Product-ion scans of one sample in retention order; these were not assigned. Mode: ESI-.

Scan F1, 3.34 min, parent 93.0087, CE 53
64.0067 34
65.0145 98
65.9985 31
93.0102 100

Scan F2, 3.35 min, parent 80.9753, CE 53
54.7261 91
59.5903 100
68.2301 94

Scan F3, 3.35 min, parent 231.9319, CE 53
61.9883 100
99.9269 22
115.9220 5

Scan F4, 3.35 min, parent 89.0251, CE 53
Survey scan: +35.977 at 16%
56.3707 17
59.4796 18
77.5993 24
80.0808 22
86.8153 20
89.0253 100

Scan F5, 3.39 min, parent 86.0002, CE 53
54.3725 4
68.3318 4
69.5872 4
72.8922 4
86.0003 100

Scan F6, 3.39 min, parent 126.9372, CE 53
72.0175 10
82.9467 100
91.9917 15

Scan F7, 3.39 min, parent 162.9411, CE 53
61.9883 100

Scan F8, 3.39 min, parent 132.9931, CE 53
50.9139 5
68.9958 100
71.9320 6
91.9910 10
112.9871 14
115.9222 9

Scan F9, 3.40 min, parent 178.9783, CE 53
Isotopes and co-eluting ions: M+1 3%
51.2182 6
63.1522 6
67.6590 6
73.7408 8
83.3029 7
84.9913 100
139.5726 6
155.0395 7
162.7219 7

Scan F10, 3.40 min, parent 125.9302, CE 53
50.5111 14
55.8218 13
56.1302 15
65.9985 20
83.5343 15
116.3301 18
125.9302 100

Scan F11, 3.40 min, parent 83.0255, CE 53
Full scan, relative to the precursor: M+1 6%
69.7636 8
83.0255 100

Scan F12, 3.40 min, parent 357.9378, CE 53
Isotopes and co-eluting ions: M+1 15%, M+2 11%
61.9884 100

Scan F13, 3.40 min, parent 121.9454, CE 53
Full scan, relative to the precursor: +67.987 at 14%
55.0427 13
61.9884 100
63.0799 12
66.0206 14
78.0811 14
91.9930 14
94.0310 22
103.9712 14

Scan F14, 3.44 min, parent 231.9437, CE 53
61.9884 100
99.9268 7

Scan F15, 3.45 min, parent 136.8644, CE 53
65.9986 20
81.8708 11
99.9268 66
110.1336 10
136.8642 100

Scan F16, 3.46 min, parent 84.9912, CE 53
51.0631 12
61.2413 19
63.7700 15
84.9913 100

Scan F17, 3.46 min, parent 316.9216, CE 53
61.9884 100
74.0154 7
91.9908 13
99.9269 18
116.9305 9
232.1404 6
244.0532 7
280.2917 8

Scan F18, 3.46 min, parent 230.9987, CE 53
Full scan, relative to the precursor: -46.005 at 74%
68.9959 100
71.0193 9
91.9921 19
156.8045 10

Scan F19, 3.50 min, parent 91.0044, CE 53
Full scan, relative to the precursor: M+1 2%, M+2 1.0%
63.4734 80
77.0859 77
78.3689 100
83.6530 87

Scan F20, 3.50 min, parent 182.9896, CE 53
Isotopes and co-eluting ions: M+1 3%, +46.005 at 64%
68.9959 100
112.9872 29

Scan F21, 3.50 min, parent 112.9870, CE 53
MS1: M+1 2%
68.9959 100
112.9871 5

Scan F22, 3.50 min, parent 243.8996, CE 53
61.9884 100
89.9264 4
243.8999 5

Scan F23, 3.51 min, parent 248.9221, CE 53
61.9883 100
75.9907 4
75.9958 4
84.9395 5
91.9894 7
91.9941 6
94.9210 6
99.9269 86
115.9218 6
170.1488 5
235.2140 5

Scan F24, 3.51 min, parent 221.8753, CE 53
61.9884 100
91.9923 5
159.8881 8

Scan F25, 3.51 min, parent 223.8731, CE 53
61.9884 100
91.9876 4
91.9928 8
161.8857 10

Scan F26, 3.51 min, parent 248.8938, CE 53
61.9884 100
94.9212 7
99.9269 63
101.1074 5
115.9223 7

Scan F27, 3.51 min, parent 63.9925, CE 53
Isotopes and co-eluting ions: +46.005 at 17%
63.9926 100

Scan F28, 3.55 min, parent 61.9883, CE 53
61.9884 100

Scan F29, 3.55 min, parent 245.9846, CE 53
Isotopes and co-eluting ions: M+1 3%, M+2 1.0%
61.9885 100

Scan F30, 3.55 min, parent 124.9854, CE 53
61.9884 100

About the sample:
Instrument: Thermo Q Exactive Orbitrap
Study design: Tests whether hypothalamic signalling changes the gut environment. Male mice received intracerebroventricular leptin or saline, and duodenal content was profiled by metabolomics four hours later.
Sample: run type: blank
Data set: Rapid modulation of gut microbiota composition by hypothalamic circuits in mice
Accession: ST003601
